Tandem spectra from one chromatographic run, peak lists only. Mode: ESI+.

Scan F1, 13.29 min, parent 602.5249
<m_z>88.0770 88.1133 525.2167</m_z>
<rel>213 1000 79</rel>

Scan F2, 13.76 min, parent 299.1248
<m_z>57.0726 59.0633 80.9480 88.1132 96.9510 102.1278 105.0281 130.9386 153.0131 168.1485 180.9787 187.0011 212.1370 238.9376 238.9505 238.9820 239.0241 239.1452 243.0638 255.0244 281.2452 299.1283</m_z>
<rel>34 47 35 173 113 48 79 734 71 40 75 1000 97 84 34 45 33 46 397 49 32 804</rel>

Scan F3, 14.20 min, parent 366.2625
<m_z>88.1129 201.0461 223.1086 279.0934 282.1829 324.1937 331.2554 366.2603</m_z>
<rel>634 92 48 1000 40 31 42 236</rel>

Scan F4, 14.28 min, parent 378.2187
<m_z>83.0872 84.0823 88.1139 100.1130 102.1284 187.0338 201.0461 231.0235 256.9653 257.9670 279.0932 295.1413 295.1769 297.0109 317.8993 343.2207</m_z>
<rel>34 34 76 305 31 34 115 34 146 180 1000 37 86 47 34 36</rel>

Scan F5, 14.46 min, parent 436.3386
<m_z>71.0882 84.0815 88.1139 100.1142 102.1284 149.0235 167.0336 261.1524 263.0544 271.9763 279.1565 297.9188 315.9298 348.0300 349.2243 353.1950 353.2162 358.9475 376.0180 391.2843 419.3216 436.3432</m_z>
<rel>17 17 85 24 25 442 82 24 20 22 51 25 17 17 27 44 32 23 22 523 82 1000</rel>

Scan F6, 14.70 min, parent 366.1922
<m_z>88.1133 201.0461 223.1073 279.0935 282.1826</m_z>
<rel>477 97 51 1000 34</rel>

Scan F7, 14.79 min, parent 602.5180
<m_z>88.0771 88.1132 525.2286 602.5120</m_z>
<rel>72 364 12 1000</rel>

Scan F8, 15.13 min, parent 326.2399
<m_z>84.0811 88.0766 88.1129 89.1169 100.1131 127.0847 165.0036 181.0161 205.9757 224.1068 225.1101 238.1606 239.1488 241.1882 265.9594 265.9921 267.1421 284.1605 284.1978 309.2260</m_z>
<rel>32 41 1000 70 37 36 44 54 41 38 53 30 176 40 79 94 46 42 37 183</rel>

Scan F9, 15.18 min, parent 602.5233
<m_z>88.0774 88.1132 525.2220 537.2453</m_z>
<rel>216 1000 49 31</rel>

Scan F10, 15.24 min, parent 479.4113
<m_z>88.0770 88.1134 89.1166</m_z>
<rel>45 1000 223</rel>

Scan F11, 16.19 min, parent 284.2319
<m_z>88.1134 100.1135 114.9621 127.0857 155.0822 164.0048 179.9936 183.1117 197.1284 199.1810 199.9680 201.1592 224.0416 225.1209 239.1478 242.1504 249.1867 266.1865 267.1445 267.1805 267.2307 284.2324</m_z>
<rel>1000 41 58 52 40 35 45 45 103 143 37 54 43 81 99 108 39 64 69 65 35 725</rel>

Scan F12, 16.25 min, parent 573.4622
<m_z>59.0631 415.2740 453.1785 455.2157 513.1866 513.2378 538.3327 573.4661</m_z>
<rel>214 12 12 7 26 18 15 1000</rel>

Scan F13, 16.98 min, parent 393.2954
<m_z>57.0735 71.0877 88.1123 100.1133 114.1367 149.0231 150.0266 151.0285 167.0334 168.0373 169.0396 263.1569 272.9451 280.1638 281.1651 297.9176 310.1491 315.9264 332.9526 333.0201 351.2018 393.2932</m_z>
<rel>22 26 18 32 17 552 549 330 66 72 55 18 29 42 59 27 26 35 38 42 29 1000</rel>

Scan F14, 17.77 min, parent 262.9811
<m_z>82.9989 86.0986 98.9771 101.0097 101.9504 104.9931 105.0300 132.1386 142.9771 143.0195 143.0551 161.0647 162.0076 180.9793 202.9607 203.0361 203.0761 203.1134 205.0122 220.9707 221.1089 262.9820</m_z>
<rel>161 29 21 206 56 389 25 178 36 126 335 18 43 84 17 32 157 232 16 14 23 1000</rel>

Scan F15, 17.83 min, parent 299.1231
<m_z>57.0730 59.0615 88.1133 96.9522 100.1130 127.0889 130.9386 153.0129 156.1041 164.9235 170.1108 187.0003 212.1412 238.9126 239.1445 240.8984 243.0644 257.1032 257.1651 282.1389 282.1766 299.1251</m_z>
<rel>35 46 171 142 53 41 870 69 51 37 35 1000 124 48 55 38 449 36 43 67 41 851</rel>

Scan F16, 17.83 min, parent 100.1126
<m_z>53.0409 55.0580 83.0875 100.1143</m_z>
<rel>36 1000 739 627</rel>

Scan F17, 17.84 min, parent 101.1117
<m_z>55.0579 56.0615 59.0634 83.0880 84.0902 101.1110</m_z>
<rel>113 216 377 24 291 1000</rel>

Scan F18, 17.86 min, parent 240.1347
<m_z>84.0821 85.0412 111.0593 114.0256 127.0861 138.0638 139.0877 149.0262 154.0885 156.0497 156.0735 164.0773 171.0897 177.0510 181.0986 181.1253 195.1222 198.0873 198.1273 198.1610 223.1166 240.1365</m_z>
<rel>32 237 15 20 502 16 19 44 20 31 38 34 30 20 39 15 29 89 58 41 32 1000</rel>

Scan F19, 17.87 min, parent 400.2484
<m_z>74.0999 88.0773 88.1131 100.1121 271.1545 283.1574 365.1817 383.2782 400.2491</m_z>
<rel>85 229 1000 60 59 37 35 39 346</rel>

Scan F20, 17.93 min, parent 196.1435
<m_z>59.0637 59.0718 69.9641 73.0316 84.0872 88.1134 102.1344 107.0600 112.0509 112.0634 113.9501 131.9634 136.0487 137.0333 154.0952 154.9794 154.9937 178.1259 179.0886 179.1304 196.1454</m_z>
<rel>32 21 11 23 25 13 28 43 301 44 228 16 32 64 381 220 34 37 71 129 1000</rel>

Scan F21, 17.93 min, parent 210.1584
<m_z>56.0518 59.0510 109.0428 126.0652 151.0914 168.1137 193.1436 210.1605</m_z>
<rel>29 166 135 404 32 260 118 1000</rel>

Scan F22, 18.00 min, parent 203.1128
<m_z>82.9993 101.0090 101.9538 102.0912 128.9536 143.0192 143.0337 143.0558 161.0683 161.0957 173.1064 186.1192 203.1136</m_z>
<rel>1000 726 39 35 34 189 48 909 31 57 48 48 413</rel>

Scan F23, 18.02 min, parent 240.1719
<m_z>84.0822 85.0410 85.0834 100.1131 127.0875 139.0094 139.1241 149.0213 153.1021 155.1175 156.0744 157.1328 158.0118 180.9770 181.0974 181.1302 195.1192 198.0880 198.1213 198.1599 223.1512 240.1692</m_z>
<rel>70 441 31 35 1000 36 50 74 72 57 38 33 44 134 46 33 129 143 86 44 96 477</rel>

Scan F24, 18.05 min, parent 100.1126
<m_z>53.0415 55.0579 83.0879 100.1142</m_z>
<rel>38 1000 734 612</rel>

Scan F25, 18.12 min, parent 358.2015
<m_z>98.9767 256.9641 297.9886 313.1441 341.0927 358.2007</m_z>
<rel>42 1000 63 37 744 141</rel>

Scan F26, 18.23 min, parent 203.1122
<m_z>82.9993 101.0096 101.9517 101.9727 102.0940 142.0365 143.0175 143.0555 155.0822 159.0972 161.0651 161.0927 161.9666 162.0338 186.1146 203.1098</m_z>
<rel>1000 757 45 65 39 38 147 852 32 32 60 108 65 33 127 379</rel>

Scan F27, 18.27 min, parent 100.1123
<m_z>53.0423 55.0580 83.0877 100.1138</m_z>
<rel>40 1000 721 603</rel>

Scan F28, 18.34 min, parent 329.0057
<m_z>59.0636 88.1132 98.9852 100.1119 102.1288 165.0409 174.9925 176.9881 230.1453 251.0008 252.9956 256.1711 256.9633 262.9807 269.0635 269.1154 269.1879 270.1458 311.2037 312.1562 312.1891 329.0051</m_z>
<rel>52 51 913 73 32 56 384 179 38 188 403 60 62 37 34 45 90 96 52 67 42 1000</rel>

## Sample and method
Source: Homo sapiens
Clinical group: healthy control
Treatment: peak exercise
Material: plasma
Method: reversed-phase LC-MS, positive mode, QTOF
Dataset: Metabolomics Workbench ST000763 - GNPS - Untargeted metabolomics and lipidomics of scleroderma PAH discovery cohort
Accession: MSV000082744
